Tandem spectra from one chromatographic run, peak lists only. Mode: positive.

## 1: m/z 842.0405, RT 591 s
#Peak m/z	Intensity
494.4066	427
494.4597	214
496.4295	214
496.4405	357
519.4146	292
519.4547	219
520.4371	365
521.4553	512
542.5349	224
543.4263	224
544.5388	897
548.4952	225
568.4919	305
574.5096	230
576.5190	999
578.5192	346
596.4971	704
824.7643	368

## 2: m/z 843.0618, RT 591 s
#Peak m/z	Intensity
287.2353	91
313.2723	115
495.4389	197
521.4554	999
523.4688	261
543.4367	338
545.4554	688
547.4690	635
549.4880	340
569.4525	633
571.4698	350
573.4866	234
575.5020	759
597.4853	469
599.5031	266
601.5157	146
625.5155	162
825.6911	770

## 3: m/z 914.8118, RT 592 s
#Peak m/z	Intensity
88.1134	170
339.2845	8
577.5189	19
599.4943	5
601.5094	29
603.5317	256
615.4934	23
879.7356	9
897.7426	70
914.8041	999

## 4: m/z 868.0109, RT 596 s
#Peak m/z	Intensity
88.1143	999
89.1176	299
116.1442	819
117.1489	131
551.4978	156
552.5073	290
575.5226	96
576.5019	126
578.5165	144
579.5261	263
580.5308	239
593.5153	180
594.5019	118
594.5217	259
607.5649	200
608.5545	196
850.6891	128
850.7609	400

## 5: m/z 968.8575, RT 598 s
#Peak m/z	Intensity
88.1142	120
89.1177	15
116.1448	467
339.2926	18
597.4746	16
599.4846	28
599.5167	28
601.4985	73
601.5187	119
601.5634	22
623.4852	24
669.4362	239
671.4581	273
673.4700	23
879.6633	13
879.7470	23
951.7045	77
968.8469	999

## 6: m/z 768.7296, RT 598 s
#Peak m/z	Intensity
467.4075	75
495.4401	999
523.4714	946
551.5023	302
579.5336	30

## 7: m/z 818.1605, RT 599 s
#Peak m/z	Intensity
261.2220	92
313.2842	93
495.4472	194
519.4393	388
521.4504	999
523.4666	270
523.4966	105
545.4418	268
545.4600	512
547.4649	250
549.4850	251
551.4918	92
573.4873	543
575.5096	293
601.5204	321
800.7667	93
800.7852	148
801.7105	117

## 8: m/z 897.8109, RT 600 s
#Peak m/z	Intensity
261.2214	25
263.2375	26
337.2744	25
575.5024	50
576.5050	92
597.4860	164
598.4896	331
599.5015	562
600.5043	999
601.5165	171
602.5202	335
624.5055	27
626.5189	26
862.7299	67
880.7423	655

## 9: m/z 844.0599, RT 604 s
#Peak m/z	Intensity
250.2522	165
523.4732	477
544.5383	243
545.4543	243
546.5649	135
547.4657	934
549.4745	407
549.4988	244
571.4666	830
572.5585	554
573.4802	333
575.4904	250
575.5243	278
598.4991	255
599.4999	680
600.5207	255
826.6866	599
827.7245	999

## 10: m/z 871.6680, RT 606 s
#Peak m/z	Intensity
261.2201	80
549.4874	108
550.4907	142
571.4669	136
572.4767	169
573.4860	607
574.4900	999
575.5014	600
576.5057	996
578.5204	44
597.4863	415
598.4902	882
599.5020	214
600.5057	357
601.5190	48
602.5192	62
836.7206	114
854.7287	968

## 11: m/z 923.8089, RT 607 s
#Peak m/z	Intensity
575.5016	280
576.5026	463
578.5195	92
599.4997	106
600.5029	227
601.5170	531
602.5163	999
603.5323	81
604.5359	104
623.4985	181
624.5032	390
625.5204	358
626.5208	816
628.5363	93
649.5142	123
650.5199	305
652.5361	101
906.7576	964

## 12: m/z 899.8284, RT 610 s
#Peak m/z	Intensity
263.2362	34
337.2727	20
339.2891	22
576.5034	20
599.4999	468
600.5035	808
601.5155	626
602.5179	999
603.5319	74
604.5352	137
864.7462	66
882.7568	630

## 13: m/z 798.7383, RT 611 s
#Peak m/z	Intensity
240.2442	10
495.4414	20
496.4488	48
497.4361	10
523.4655	131
524.4763	444
525.4771	506
526.4836	12
551.5101	47
552.5032	189
553.5073	245
580.5278	27
581.5466	15
798.7402	999

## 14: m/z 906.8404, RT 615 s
#Peak m/z	Intensity
60.0853	7
74.0989	23
88.1147	22
102.0928	9
102.1282	292
116.1449	31
574.4883	10
576.5097	18
577.5088	9
624.4990	10
889.7584	16
903.8986	13
906.8372	999

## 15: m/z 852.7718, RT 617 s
#Peak m/z	Intensity
549.4877	25
550.4866	51
551.4893	127
552.4941	161
553.5002	104
554.5130	35
555.5143	17
575.4973	25
576.5048	39
577.5083	138
578.5112	175
579.5184	129
580.5267	82
581.5312	51
605.5384	26
606.5411	31
607.5455	25
852.7781	999

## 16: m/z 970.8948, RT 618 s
#Peak m/z	Intensity
88.1141	443
89.1180	27
102.1272	22
116.1441	999
575.5067	40
603.5323	39
671.4548	104

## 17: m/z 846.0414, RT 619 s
#Peak m/z	Intensity
546.4711	232
547.4719	999
548.4762	794
549.4861	980
550.4754	240
573.4658	182
573.4893	574
574.5025	659
575.4989	323
576.4991	112
577.5212	141
599.4879	208
599.5140	143
600.5046	387
601.4992	172
828.6931	118
828.7186	623
829.7414	303

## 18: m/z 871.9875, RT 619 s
#Peak m/z	Intensity
523.4839	102
524.4793	186
550.4797	107
552.5001	118
571.4658	129
573.4883	573
574.4918	481
575.5004	999
576.5009	414
577.5257	114
597.4750	118
598.4927	480
599.4980	706
600.5001	226
626.5176	103
837.7126	106
854.7258	376
855.7460	305

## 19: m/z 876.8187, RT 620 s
#Peak m/z	Intensity
263.2374	21
575.5011	285
576.5045	848
577.5087	999
578.5197	557
579.5229	586
601.5164	175
602.5203	641
603.5237	768
604.5366	157
605.5385	184
841.7499	30
859.7609	214

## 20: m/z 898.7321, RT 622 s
#Peak m/z	Intensity
263.2367	25
339.2889	22
575.5005	25
577.5159	49
599.5005	814
601.5157	999
603.5308	152
625.5159	37
863.7433	39
881.7537	392

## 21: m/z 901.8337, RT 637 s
#Peak m/z	Intensity
263.2367	21
577.5192	24
578.5198	45
599.5018	96
600.5032	206
601.5170	520
602.5200	999
603.5325	351
604.5358	664
605.5499	29
606.5520	60
627.5339	25
628.5355	62
866.7662	42
884.7739	307

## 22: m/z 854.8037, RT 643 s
#Peak m/z	Intensity
550.4874	8
551.4916	27
552.4988	74
553.5072	116
554.5105	140
555.5111	65
577.5095	9
578.5170	75
579.5225	204
580.5250	321
581.5286	201
582.5319	8
609.5535	13
854.7913	999

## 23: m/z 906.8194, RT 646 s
#Peak m/z	Intensity
577.5138	15
578.5187	29
579.5223	28
602.5228	9
603.5279	54
604.5334	158
605.5392	245
606.5461	307
607.5523	272
608.5575	27
609.5614	18
631.5610	10
632.5641	29
633.5693	34
889.8004	27
906.8303	999

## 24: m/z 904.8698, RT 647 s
#Peak m/z	Intensity
265.2522	38
577.5150	277
601.5156	35
602.5194	117
603.5285	745
604.5349	356
605.5425	999
606.5529	101
607.5523	133
631.5609	283
887.7960	121
901.9196	21

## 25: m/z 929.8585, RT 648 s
#Peak m/z	Intensity
599.5016	67
600.5034	124
601.5164	302
602.5196	519
603.5330	144
604.5347	284
605.5464	70
606.5507	126
627.5293	78
628.5334	179
629.5482	468
630.5509	999
631.5632	321
632.5657	676
634.5827	39
656.5665	69
894.7916	67
912.8045	460

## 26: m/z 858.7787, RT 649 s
#Peak m/z	Intensity
240.2626	35
573.4923	147
575.4852	58
575.5070	129
601.5129	999
858.7884	428

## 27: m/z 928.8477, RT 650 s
#Peak m/z	Intensity
269.2298	54
287.2392	72
313.2775	59
341.2984	60
579.5379	108
599.5004	164
601.5135	667
603.5318	369
605.5443	288
607.5621	403
627.5334	527
629.5439	999
631.5621	795
633.5764	69
655.5634	173
893.7798	81
911.7688	48
911.8013	429

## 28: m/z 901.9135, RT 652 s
#Peak m/z	Intensity
263.2370	21
578.5149	20
600.5081	63
601.5132	524
602.5182	999
603.5288	288
604.5337	547
619.5538	22
866.7662	23
884.7703	181

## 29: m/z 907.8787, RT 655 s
#Peak m/z	Intensity
577.5115	59
578.5161	92
579.5243	58
580.5291	56
603.5325	60
604.5350	291
605.5410	725
606.5478	999
607.5553	829
608.5592	751
609.5693	69
610.5743	50
632.5668	29
633.5707	99
634.5788	135
890.8112	57

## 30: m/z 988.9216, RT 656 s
#Peak m/z	Intensity
88.1137	107
100.1135	8
102.1292	63
603.5320	7
623.4922	8
631.5621	9
633.5781	6
732.7159	15
760.7453	12
985.7423	6
988.9158	999

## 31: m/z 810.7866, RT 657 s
#Peak m/z	Intensity
523.4666	83
537.5195	999
551.5061	83
565.5496	453
793.7599	140
810.7807	494

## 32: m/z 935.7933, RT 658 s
#Peak m/z	Intensity
578.5203	82
579.5252	85
580.5254	54
604.5362	204
605.5395	413
606.5465	487
607.5526	368
608.5585	258
631.5619	47
632.5647	200
633.5721	470
634.5780	787
635.5853	999
636.5886	742
660.5987	57
661.5976	129
662.6062	123
918.8450	90

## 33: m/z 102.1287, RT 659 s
#Peak m/z	Intensity
57.0738	7
58.0690	240
60.0480	279
60.0842	122
72.0835	51
74.0993	160
84.0831	8
102.1296	999

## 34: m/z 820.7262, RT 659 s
#Peak m/z	Intensity
165.0892	9
211.2020	11
265.2520	9
519.4362	10
520.4210	8
521.4521	170
523.4694	83
547.4692	160
549.4880	119
575.5005	128
577.4971	15
577.5176	38
603.5255	41
820.7285	999

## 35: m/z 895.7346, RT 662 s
#Peak m/z	Intensity
267.2638	30
537.4945	91
538.4944	104
565.5154	184
566.5236	345
579.5226	63
580.5225	65
593.5463	678
594.5509	999
598.5049	35
607.5588	297
608.5708	489
621.5820	205
622.5807	380
635.5840	90
636.6036	128
649.6089	70
895.7376	162

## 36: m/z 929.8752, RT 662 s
#Peak m/z	Intensity
600.4920	132
601.5143	354
602.5195	579
602.5547	50
603.5173	55
603.5417	121
604.5363	237
606.5533	135
627.5364	76
628.5421	84
629.5461	415
630.5551	999
631.5653	253
632.5632	567
655.5558	48
658.5775	48
894.7945	53
912.8041	424

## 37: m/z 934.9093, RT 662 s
#Peak m/z	Intensity
576.5065	117
577.5111	122
603.5343	198
604.5374	588
605.5423	664
606.5532	203
607.5564	206
631.5658	85
632.5682	299
633.5760	623
634.5836	884
635.5875	999
636.6004	168
637.6033	200
660.5995	116
661.6036	180
663.6168	44
917.8428	84

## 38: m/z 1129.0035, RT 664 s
#Peak m/z	Intensity
547.4702	52
549.4863	124
551.5020	56
573.4858	229
575.5015	398
577.5167	242
599.5009	179
601.5168	300
603.5328	83
829.7238	183
831.7378	32
837.7251	35
855.7386	726
857.7545	141
872.7661	18
883.7678	56
1111.9717	63
1129.0005	999

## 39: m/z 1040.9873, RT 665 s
#Peak m/z	Intensity
74.0995	12
264.2677	17
502.4944	17
504.5121	20
522.5141	26
528.5220	9
758.7329	188
760.7479	100
776.7480	10
778.7545	16
784.7462	275
786.7667	119
802.7557	27
804.7764	14
812.7715	19
1005.8807	12
1023.8814	52
1040.9752	999

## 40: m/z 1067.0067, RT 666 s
#Peak m/z	Intensity
264.2675	26
502.4985	27
504.5140	19
522.5231	36
528.5171	19
548.5329	11
782.7362	62
784.7488	567
786.7646	320
802.7662	42
804.7604	16
810.7648	130
812.7787	58
1066.9988	999

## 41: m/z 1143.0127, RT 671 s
#Peak m/z	Intensity
563.4990	34
573.4818	39
575.5001	76
577.5115	81
587.4973	90
589.5193	79
599.5005	51
601.5179	103
603.5344	65
605.5413	28
613.5079	38
615.5331	36
843.7454	69
851.7431	26
855.7361	58
869.7507	344
883.7709	26
1143.0205	999

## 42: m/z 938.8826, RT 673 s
#Peak m/z	Intensity
577.5157	31
579.5223	42
580.5262	60
581.5204	36
607.5558	68
608.5594	102
609.5640	66
633.5770	39
635.5887	99
636.5950	136
637.5966	135
638.6005	111
639.6086	63
661.6115	36
663.6195	72
664.6196	102
665.6262	69
938.8848	999

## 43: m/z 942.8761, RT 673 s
#Peak m/z	Intensity
88.1151	22
573.4849	48
575.4949	33
591.5664	31
593.5837	32
599.5004	66
601.5106	34
603.5361	16
619.5938	19
643.5535	16
643.6001	208
645.6136	643
647.6365	67
669.6156	131
671.6255	299
697.6365	18
925.8505	322
942.8688	999

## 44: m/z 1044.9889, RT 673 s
#Peak m/z	Intensity
102.1285	157
257.2687	8
504.5103	9
523.5240	13
524.5303	10
760.7396	14
761.7559	75
762.7531	92
779.7820	8
786.7588	11
787.7680	70
788.7712	103
790.8055	10
805.7845	11
806.7588	11
806.7928	8
1041.6464	9
1044.9911	999

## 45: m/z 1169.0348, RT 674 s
#Peak m/z	Intensity
575.4977	40
577.5153	61
587.4962	41
589.5145	42
591.5301	47
599.5051	43
601.5138	83
603.5255	65
613.5106	58
615.5294	47
869.7531	238
871.7665	37
881.7413	34
883.7868	19
895.7649	165
897.7753	23
1152.0057	27
1169.0369	999

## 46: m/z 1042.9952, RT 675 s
#Peak m/z	Intensity
74.0991	15
504.5120	31
522.5215	38
540.5308	17
548.5330	11
601.5222	10
603.5440	9
713.6431	17
758.7364	37
760.7497	269
778.7539	35
786.7620	426
788.7755	14
804.7776	46
814.8173	12
1042.9935	999

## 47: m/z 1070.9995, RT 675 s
#Peak m/z	Intensity
102.1289	106
505.5089	7
522.5204	9
523.5225	11
785.7526	13
786.7625	47
787.7675	121
788.7708	187
790.7881	12
804.7704	7
805.7768	17
806.7840	18
813.7609	7
813.7896	18
814.7853	38
815.8040	15
816.7958	12
1071.0111	999

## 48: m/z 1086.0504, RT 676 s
#Peak m/z	Intensity
116.1443	34
522.5210	22
784.7502	66
786.7648	408
788.7810	30
804.7738	41
812.7813	99
814.7911	39
840.8150	23
1069.0188	999

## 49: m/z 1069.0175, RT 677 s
#Peak m/z	Intensity
504.5107	27
522.5200	44
530.5314	17
540.5316	12
548.5325	22
784.7496	77
786.7644	509
788.7792	51
804.7768	55
812.7826	167
814.7935	59
830.7841	16
840.7904	14
840.8209	23
842.8245	20
1069.0140	999

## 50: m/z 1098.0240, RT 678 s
#Peak m/z	Intensity
102.1290	97
265.2782	33
560.5563	28
798.7554	40
813.7870	38
814.7968	102
815.7971	194
816.8145	45
817.8073	67
840.7980	66
841.8147	56
842.8022	46
842.8378	66
843.7869	36
843.8137	53
868.8351	83
1081.0194	55
1098.0277	999

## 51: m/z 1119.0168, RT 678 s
#Peak m/z	Intensity
537.4818	31
549.4863	42
551.4979	78
561.4865	27
563.4990	132
565.5135	145
575.5001	83
577.5124	203
579.5409	13
589.5159	140
591.5301	54
603.5335	68
817.7310	16
819.7418	26
845.7500	102
859.7682	15
1101.9955	47
1119.0165	999

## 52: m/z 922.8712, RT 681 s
#Peak m/z	Intensity
369.3517	90
523.4713	112
551.5018	51
575.4995	62
577.5156	93
601.5158	99
621.5840	83
622.6005	46
623.4974	38
623.5729	242
625.5189	62
625.5920	72
649.5195	44
649.6078	235
651.6077	119
677.6361	109
905.7527	81
922.8630	999

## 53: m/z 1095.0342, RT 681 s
#Peak m/z	Intensity
262.2532	49
264.2676	54
500.4830	30
754.7021	118
782.7313	102
786.7596	39
810.7700	88
812.7829	353
814.7980	239
814.8535	30
830.7911	46
838.7964	252
840.8114	322
842.8094	49
866.7998	31
866.8260	70
868.8344	58
1095.0242	999

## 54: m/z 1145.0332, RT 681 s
#Peak m/z	Intensity
551.5020	30
563.5007	23
565.5129	36
575.5002	61
577.5172	178
587.4980	35
589.5107	144
591.5272	121
601.5140	140
603.5347	59
605.5452	35
615.5289	166
843.7364	22
853.7621	23
857.7458	36
871.7701	283
1127.9979	27
1145.0334	999

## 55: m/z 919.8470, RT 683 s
#Peak m/z	Intensity
575.5003	80
576.5044	105
592.5697	44
603.5287	57
604.5340	82
618.5773	44
619.5976	475
620.6022	999
621.6157	155
622.6180	311
632.5685	44
645.6119	227
646.6174	456
647.6300	262
648.6321	632
673.6432	60
674.6483	137
902.8564	252

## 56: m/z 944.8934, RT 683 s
#Peak m/z	Intensity
88.1147	62
575.5016	198
577.5167	44
601.5160	75
602.5231	22
603.5293	56
643.5976	21
645.6158	935
647.6307	702
671.6318	598
673.6474	542
699.6617	44
927.8688	294
944.8864	999

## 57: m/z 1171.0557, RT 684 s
#Peak m/z	Intensity
575.5002	19
577.5150	84
587.5031	20
589.5174	50
591.5283	61
601.5183	96
603.5280	93
605.5463	43
615.5316	196
617.5449	34
619.5641	17
869.7470	41
871.7706	166
879.7773	16
883.7689	48
897.7745	235
1154.0319	18
1171.0474	999

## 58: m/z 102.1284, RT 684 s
#Peak m/z	Intensity
58.0695	299
60.0486	278
60.0859	149
72.0838	56
74.0998	202
102.1299	999

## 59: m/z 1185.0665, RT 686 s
#Peak m/z	Intensity
575.5037	22
577.5153	25
601.5167	218
603.5320	578
605.5468	236
629.5472	56
631.5643	42
867.7733	19
883.7707	79
885.7855	280
887.8022	19
911.7979	49
1168.0402	57
1185.0664	999

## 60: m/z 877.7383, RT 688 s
#Peak m/z	Intensity
575.4976	36
576.5045	70
577.5160	570
578.5198	999
579.5268	37
580.5315	48
603.5312	345
604.5356	675
606.5518	26
860.7693	41

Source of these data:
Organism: Homo sapiens
Sample: time: 7 days; dose: 1 uM; method: positive ion mode; material: white adipose tissue
Data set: Metabolomics Workbench ST000675 - GNPS - Effects of rosiglitazone treatment on lipid composition
